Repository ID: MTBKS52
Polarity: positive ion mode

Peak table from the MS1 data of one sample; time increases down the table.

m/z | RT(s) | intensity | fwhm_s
542.443 | 1005 | 2.3e1 | 4
538.528 | 1005 | 1.1e2 | 5
362.932 | 1005 | 6.6e1 | 7
767.697 | 1006 | 1.9e1 | 4
522.509 | 1006 | 8.6e1 | 3
663.666 | 1006 | 7.3e1 | 4
406.334 | 1006 | 7.2e1 | 5
722.564 | 1006 | 2.6e1 | 3
430.917 | 1007 | 1.1e2 | 15
614.561 | 1007 | 8.4e1 | 5
615.548 | 1007 | 6.3e1 | 6
764.736 | 1007 | 3.4e1 | 5
399.310 | 1007 | 3.3e1 | 3
489.420 | 1007 | 2.4e1 | 5
678.688 | 1007 | 1.1e2 | 6
574.533 | 1007 | 9.9e1 | 22
265.967 | 1007 | 8.9e1 | 11
702.691 | 1007 | 8.4e1 | 3
744.713 | 1007 | 5.6e1 | 7
482.477 | 1007 | 4.4e1 | 6
443.363 | 1007 | 3.2e1 | 3
660.639 | 1008 | 1.1e2 | 17
391.290 | 1008 | 8.2e1 | 4
661.652 | 1008 | 7.8e1 | 4
716.692 | 1008 | 6.4e1 | 6
511.504 | 1008 | 4.2e1 | 11
802.777 | 1008 | 2.6e1 | 3
593.575 | 1008 | 1.1e2 | 7
563.543 | 1008 | 7.6e1 | 4
694.712 | 1008 | 6.8e1 | 5
532.474 | 1008 | 5.5e1 | 6
146.985 | 1008 | 3.4e1 | 5
713.638 | 1008 | 3.0e1 | 7
536.173 | 1009 | 1.2e2 | 5
616.588 | 1009 | 1.1e2 | 8
603.565 | 1009 | 9.0e1 | 11
670.624 | 1009 | 7.6e1 | 5
711.651 | 1009 | 3.4e1 | 3
422.365 | 1009 | 2.5e1 | 5
651.641 | 1009 | 8.1e1 | 9
414.277 | 1009 | 7.8e1 | 12
586.542 | 1009 | 7.1e1 | 5
541.126 | 1009 | 5.8e1 | 7
542.151 | 1009 | 4.5e1 | 4
752.748 | 1009 | 3.5e1 | 4
492.442 | 1010 | 3.5e1 | 3
546.501 | 1010 | 8.2e1 | 5
512.528 | 1010 | 7.6e1 | 4
712.682 | 1010 | 5.6e1 | 12
702.863 | 1010 | 2.9e1 | 3
136.028 | 1010 | 2.1e1 | 5
658.630 | 1011 | 1.0e2 | 7
642.590 | 1011 | 9.0e1 | 4
561.518 | 1011 | 7.6e1 | 4
657.610 | 1011 | 7.3e1 | 13
693.677 | 1011 | 5.4e1 | 5
480.467 | 1011 | 3.7e1 | 3
103.957 | 1011 | 3.0e1 | 7
616.579 | 1011 | 1.1e2 | 11
524.515 | 1011 | 1.0e2 | 4
553.548 | 1011 | 7.9e1 | 5
629.565 | 1011 | 6.7e1 | 4
500.509 | 1011 | 3.1e1 | 5
524.524 | 1012 | 9.9e1 | 7
645.606 | 1012 | 9.2e1 | 8
628.579 | 1012 | 9.0e1 | 6
522.502 | 1012 | 8.2e1 | 6
672.652 | 1012 | 9.6e1 | 4
643.592 | 1012 | 7.5e1 | 6
508.494 | 1012 | 6.6e1 | 3
593.576 | 1013 | 1.1e2 | 10
394.311 | 1013 | 1.1e2 | 5
688.668 | 1013 | 9.7e1 | 10
498.500 | 1013 | 6.1e1 | 12
723.643 | 1013 | 4.0e1 | 7
158.968 | 1013 | 1.0e2 | 13
265.968 | 1013 | 1.0e2 | 4
656.611 | 1013 | 9.7e1 | 7
600.549 | 1013 | 8.6e1 | 7
565.553 | 1013 | 8.5e1 | 4
642.601 | 1013 | 7.9e1 | 3
687.641 | 1013 | 7.1e1 | 4
773.744 | 1013 | 2.2e1 | 4
588.546 | 1014 | 1.0e2 | 5
520.497 | 1014 | 7.7e1 | 7
532.480 | 1014 | 6.3e1 | 3
684.648 | 1014 | 6.0e1 | 7
734.782 | 1014 | 5.0e1 | 5
725.663 | 1014 | 3.6e1 | 4
554.563 | 1014 | 1.1e2 | 8
619.593 | 1014 | 1.1e2 | 13
536.514 | 1014 | 1.1e2 | 9
644.615 | 1014 | 1.0e2 | 4
647.637 | 1014 | 9.1e1 | 4
512.519 | 1014 | 7.9e1 | 7
641.579 | 1014 | 7.1e1 | 5
670.647 | 1014 | 7.0e1 | 4
790.722 | 1014 | 2.2e1 | 5
522.514 | 1015 | 1.1e2 | 6
661.641 | 1015 | 9.1e1 | 5
659.626 | 1015 | 8.7e1 | 5
700.670 | 1015 | 8.3e1 | 7
577.538 | 1015 | 8.1e1 | 6
496.492 | 1015 | 5.7e1 | 5
735.714 | 1015 | 4.6e1 | 6
770.895 | 1015 | 3.9e1 | 6
621.612 | 1015 | 1.1e2 | 5
633.610 | 1015 | 1.0e2 | 6
362.935 | 1015 | 6.9e1 | 6
129.993 | 1015 | 3.2e1 | 3
649.641 | 1016 | 1.1e2 | 15
595.600 | 1016 | 1.1e2 | 10
579.568 | 1016 | 8.7e1 | 8
600.562 | 1016 | 8.2e1 | 4
714.682 | 1016 | 6.2e1 | 5
712.663 | 1016 | 5.7e1 | 4
558.519 | 1016 | 5.7e1 | 4
685.643 | 1016 | 5.3e1 | 7
750.718 | 1016 | 4.1e1 | 5
799.737 | 1016 | 2.3e1 | 4
102.090 | 1016 | 2.0e1 | 5
602.566 | 1016 | 1.1e2 | 3
645.615 | 1016 | 1.0e2 | 9
670.619 | 1016 | 7.2e1 | 8
535.508 | 1016 | 7.0e1 | 5
556.592 | 1016 | 4.7e1 | 4
511.509 | 1016 | 4.7e1 | 2
355.293 | 1016 | 3.2e1 | 4
186.157 | 1016 | 2.3e1 | 7
589.553 | 1017 | 8.1e1 | 14
572.514 | 1017 | 6.1e1 | 5
487.374 | 1017 | 6.0e1 | 8
469.934 | 1017 | 5.3e1 | 3
612.535 | 1017 | 3.7e1 | 2
704.704 | 1017 | 8.2e1 | 6
539.550 | 1017 | 6.6e1 | 5
549.521 | 1017 | 6.2e1 | 12
726.672 | 1017 | 4.2e1 | 5
136.030 | 1017 | 2.6e1 | 6
661.652 | 1018 | 7.4e1 | 4
571.570 | 1019 | 3.0e1 | 4
193.162 | 1019 | 4.3e1 | 4
747.678 | 1019 | 2.0e1 | 5
284.190 | 1020 | 5.0e1 | 3
598.524 | 1020 | 3.7e1 | 2
607.586 | 1020 | 1.0e2 | 4
671.643 | 1020 | 5.3e1 | 2
679.683 | 1021 | 7.2e1 | 5
551.538 | 1021 | 8.2e1 | 5
698.680 | 1021 | 7.3e1 | 6
611.638 | 1021 | 7.1e1 | 5
477.415 | 1021 | 3.0e1 | 5
755.702 | 1021 | 2.6e1 | 6
679.542 | 1021 | 1.6e1 | 6
401.953 | 1022 | 3.4e1 | 5
494.469 | 1022 | 5.9e1 | 6
777.783 | 1022 | 2.5e1 | 6
670.633 | 1023 | 8.7e1 | 3
394.321 | 1023 | 2.8e1 | 6
147.936 | 1023 | 2.5e1 | 3
496.495 | 1023 | 7.5e1 | 8
523.511 | 1023 | 6.4e1 | 10
519.468 | 1023 | 4.2e1 | 4
129.989 | 1023 | 3.8e1 | 4
514.524 | 1023 | 3.6e1 | 6
515.428 | 1023 | 2.3e1 | 4
792.740 | 1023 | 2.1e1 | 5
734.768 | 1024 | 8.7e1 | 5
520.494 | 1024 | 8.2e1 | 6
740.695 | 1024 | 5.2e1 | 4
497.488 | 1024 | 4.0e1 | 3
742.750 | 1024 | 3.4e1 | 4
560.519 | 1024 | 1.1e2 | 12
551.525 | 1024 | 1.1e2 | 6
563.535 | 1024 | 9.8e1 | 11
525.520 | 1024 | 7.5e1 | 5
708.719 | 1024 | 7.3e1 | 6
498.912 | 1024 | 6.9e1 | 5
533.480 | 1024 | 6.6e1 | 4
511.502 | 1024 | 5.2e1 | 6
492.460 | 1024 | 4.8e1 | 10
464.421 | 1024 | 2.9e1 | 4
675.657 | 1025 | 1.1e2 | 4
617.576 | 1025 | 1.1e2 | 6
553.555 | 1025 | 1.1e2 | 13
631.591 | 1025 | 1.0e2 | 3
532.484 | 1025 | 8.0e1 | 3
730.724 | 1025 | 7.7e1 | 6
535.498 | 1025 | 7.0e1 | 7
441.291 | 1025 | 2.9e1 | 5
341.264 | 1025 | 2.8e1 | 7
149.936 | 1025 | 2.6e1 | 3
628.577 | 1025 | 1.1e2 | 5
601.547 | 1025 | 9.2e1 | 7
566.897 | 1025 | 9.1e1 | 9
512.511 | 1025 | 8.9e1 | 4
745.706 | 1025 | 6.9e1 | 4
541.545 | 1025 | 6.1e1 | 5
719.707 | 1025 | 5.6e1 | 8
401.941 | 1026 | 5.0e1 | 15
530.442 | 1026 | 3.2e1 | 6
651.657 | 1026 | 1.1e2 | 6
700.671 | 1026 | 1.1e2 | 9
413.280 | 1026 | 1.0e2 | 7
716.692 | 1026 | 9.0e1 | 6
612.640 | 1026 | 6.7e1 | 4
586.537 | 1027 | 1.0e2 | 6
716.706 | 1027 | 1.0e2 | 7
671.622 | 1027 | 1.0e2 | 4
399.325 | 1027 | 7.7e1 | 4
683.623 | 1027 | 6.5e1 | 3
492.444 | 1027 | 4.9e1 | 8
709.731 | 1027 | 4.5e1 | 7
470.468 | 1027 | 3.0e1 | 3
565.549 | 1027 | 1.1e2 | 6
677.662 | 1027 | 1.1e2 | 5
684.650 | 1027 | 9.1e1 | 6
469.931 | 1027 | 5.7e1 | 5
519.463 | 1027 | 5.3e1 | 4
509.495 | 1027 | 5.1e1 | 7
482.457 | 1028 | 8.3e1 | 6
129.993 | 1028 | 5.0e1 | 15
146.986 | 1028 | 4.9e1 | 5
507.469 | 1028 | 5.4e1 | 3
729.686 | 1028 | 5.3e1 | 3
516.451 | 1028 | 3.6e1 | 6
1006.771 | 1028 | 2.9e1 | 6
563.522 | 1029 | 9.3e1 | 3
629.579 | 1029 | 8.7e1 | 10
587.532 | 1029 | 8.0e1 | 14
561.510 | 1029 | 7.2e1 | 4
569.599 | 1029 | 6.3e1 | 3
681.492 | 1029 | 7.0e1 | 3
531.400 | 1029 | 6.5e1 | 4
710.512 | 1029 | 5.1e1 | 4
544.491 | 1029 | 5.0e1 | 5
707.515 | 1029 | 4.4e1 | 4
702.425 | 1029 | 4.3e1 | 6
702.682 | 1030 | 1.1e2 | 15
768.734 | 1030 | 4.5e1 | 5
509.488 | 1030 | 4.3e1 | 5
355.280 | 1030 | 4.1e1 | 8
706.471 | 1030 | 3.0e1 | 5
103.959 | 1030 | 2.9e1 | 7
556.473 | 1030 | 2.5e1 | 4
575.535 | 1030 | 1.0e2 | 7
512.522 | 1030 | 9.4e1 | 15
144.987 | 1030 | 9.1e1 | 31
627.541 | 1030 | 5.8e1 | 5
504.449 | 1030 | 3.9e1 | 6
605.884 | 1030 | 2.9e1 | 3
730.718 | 1031 | 1.1e2 | 3
670.641 | 1031 | 1.0e2 | 4
510.508 | 1031 | 9.7e1 | 10
523.505 | 1031 | 7.7e1 | 3
573.516 | 1031 | 7.4e1 | 6
717.691 | 1031 | 6.4e1 | 7
726.698 | 1031 | 5.6e1 | 4
362.935 | 1031 | 1.1e2 | 10
577.551 | 1031 | 1.1e2 | 11
563.534 | 1031 | 1.0e2 | 5
657.607 | 1031 | 9.7e1 | 12
546.498 | 1031 | 9.6e1 | 7
533.485 | 1031 | 6.9e1 | 7
469.930 | 1031 | 5.7e1 | 9
725.683 | 1031 | 5.2e1 | 3
736.797 | 1031 | 3.8e1 | 4
673.637 | 1032 | 1.1e2 | 27
539.540 | 1032 | 8.7e1 | 6
639.652 | 1032 | 6.9e1 | 7
521.487 | 1032 | 6.4e1 | 3
741.684 | 1032 | 4.3e1 | 4
136.028 | 1032 | 2.3e1 | 5
714.691 | 1033 | 8.1e1 | 6
547.504 | 1033 | 6.7e1 | 4
802.801 | 1033 | 5.1e1 | 5
571.461 | 1033 | 4.1e1 | 5
667.758 | 1033 | 3.3e1 | 7
480.445 | 1034 | 5.2e1 | 5
749.668 | 1034 | 3.8e1 | 3
600.553 | 1034 | 1.1e2 | 11
671.609 | 1034 | 9.6e1 | 6
487.370 | 1034 | 9.1e1 | 5
634.887 | 1034 | 7.7e1 | 4
750.769 | 1034 | 4.5e1 | 6
498.913 | 1035 | 1.0e2 | 9
484.488 | 1035 | 6.3e1 | 16
103.958 | 1035 | 3.1e1 | 5
534.499 | 1035 | 1.0e2 | 3
615.556 | 1035 | 9.9e1 | 6
770.845 | 1035 | 8.4e1 | 5
555.563 | 1035 | 5.7e1 | 2
505.449 | 1035 | 5.1e1 | 4
684.642 | 1036 | 1.1e2 | 6
687.660 | 1036 | 1.0e2 | 7
643.598 | 1036 | 9.1e1 | 11
537.515 | 1036 | 8.6e1 | 9
708.739 | 1036 | 7.2e1 | 5
406.342 | 1036 | 5.5e1 | 4
470.473 | 1036 | 4.8e1 | 7
478.443 | 1036 | 4.3e1 | 5
521.477 | 1036 | 5.6e1 | 4
706.706 | 1037 | 1.1e2 | 11
544.492 | 1037 | 5.7e1 | 5
766.748 | 1037 | 4.5e1 | 9
527.553 | 1037 | 4.1e1 | 4
488.392 | 1037 | 3.7e1 | 5
640.597 | 1037 | 1.0e2 | 6
716.704 | 1037 | 9.8e1 | 7
338.350 | 1037 | 6.0e1 | 3
355.288 | 1037 | 4.9e1 | 9
567.565 | 1038 | 1.1e2 | 17
656.619 | 1038 | 1.0e2 | 5
601.547 | 1038 | 1.0e2 | 6
629.584 | 1038 | 9.3e1 | 9
464.427 | 1038 | 3.4e1 | 4
800.785 | 1038 | 2.9e1 | 3
102.090 | 1038 | 2.8e1 | 5
326.891 | 1038 | 2.8e1 | 5
422.342 | 1038 | 9.6e1 | 11
561.524 | 1038 | 8.7e1 | 8
549.513 | 1038 | 8.3e1 | 3
641.586 | 1038 | 6.6e1 | 4
838.828 | 1038 | 6.3e1 | 4
535.508 | 1038 | 6.1e1 | 4
563.534 | 1039 | 1.0e2 | 6
673.633 | 1039 | 1.0e2 | 6
487.370 | 1039 | 8.4e1 | 12
520.493 | 1039 | 7.8e1 | 5
673.646 | 1039 | 1.1e2 | 7
508.487 | 1039 | 1.1e2 | 15
654.606 | 1039 | 8.2e1 | 3
699.650 | 1039 | 8.2e1 | 5
498.508 | 1039 | 7.9e1 | 6
685.647 | 1039 | 7.4e1 | 4
498.905 | 1040 | 8.5e1 | 8
696.617 | 1040 | 6.2e1 | 4
720.718 | 1040 | 8.6e1 | 4
506.466 | 1040 | 5.8e1 | 3
689.671 | 1041 | 9.9e1 | 9
712.669 | 1041 | 8.8e1 | 5
599.516 | 1041 | 5.3e1 | 2
492.449 | 1041 | 5.3e1 | 4
313.234 | 1041 | 2.3e1 | 6
565.540 | 1041 | 1.1e2 | 5
534.503 | 1041 | 1.0e2 | 4
770.854 | 1041 | 9.0e1 | 7
530.453 | 1041 | 5.6e1 | 6
483.484 | 1041 | 2.7e1 | 5
512.518 | 1042 | 9.6e1 | 9
572.521 | 1042 | 8.5e1 | 4
726.652 | 1042 | 3.6e1 | 4
614.562 | 1042 | 1.1e2 | 5
763.539 | 1042 | 5.2e1 | 5
756.723 | 1042 | 5.0e1 | 5
505.451 | 1042 | 4.4e1 | 4
768.771 | 1042 | 3.3e1 | 4
566.892 | 1043 | 1.1e2 | 13
643.596 | 1043 | 9.1e1 | 3
586.542 | 1043 | 8.8e1 | 6
587.531 | 1043 | 7.8e1 | 5
443.338 | 1043 | 7.2e1 | 7
838.847 | 1043 | 7.1e1 | 3
413.281 | 1043 | 6.7e1 | 5
338.350 | 1043 | 5.4e1 | 5
393.295 | 1043 | 3.4e1 | 5
763.786 | 1043 | 3.2e1 | 7
589.541 | 1043 | 1.1e2 | 4
651.648 | 1043 | 1.1e2 | 5
598.586 | 1043 | 1.0e2 | 3
714.687 | 1043 | 9.5e1 | 8
558.504 | 1043 | 7.9e1 | 7
655.603 | 1043 | 7.8e1 | 4
700.670 | 1044 | 1.1e2 | 9
510.507 | 1044 | 9.8e1 | 6
561.517 | 1044 | 8.6e1 | 3
701.667 | 1044 | 8.5e1 | 9
547.496 | 1044 | 8.1e1 | 8
683.636 | 1044 | 7.9e1 | 11
479.452 | 1044 | 2.4e1 | 5
326.877 | 1044 | 2.2e1 | 5
539.522 | 1044 | 9.0e1 | 4
399.301 | 1044 | 6.1e1 | 3
544.491 | 1044 | 5.6e1 | 7
686.455 | 1044 | 5.1e1 | 3
1013.819 | 1044 | 2.0e1 | 5
551.529 | 1045 | 1.1e2 | 3
537.521 | 1045 | 1.0e2 | 6
559.501 | 1045 | 6.8e1 | 6
556.588 | 1045 | 6.7e1 | 6
514.533 | 1045 | 4.9e1 | 5
673.638 | 1045 | 1.1e2 | 8
751.720 | 1045 | 5.0e1 | 3
504.465 | 1045 | 4.3e1 | 8
679.681 | 1046 | 1.1e2 | 5
520.499 | 1046 | 7.4e1 | 4
717.685 | 1046 | 7.2e1 | 11
615.568 | 1046 | 1.0e2 | 5
518.474 | 1046 | 5.9e1 | 8
498.902 | 1047 | 9.3e1 | 4
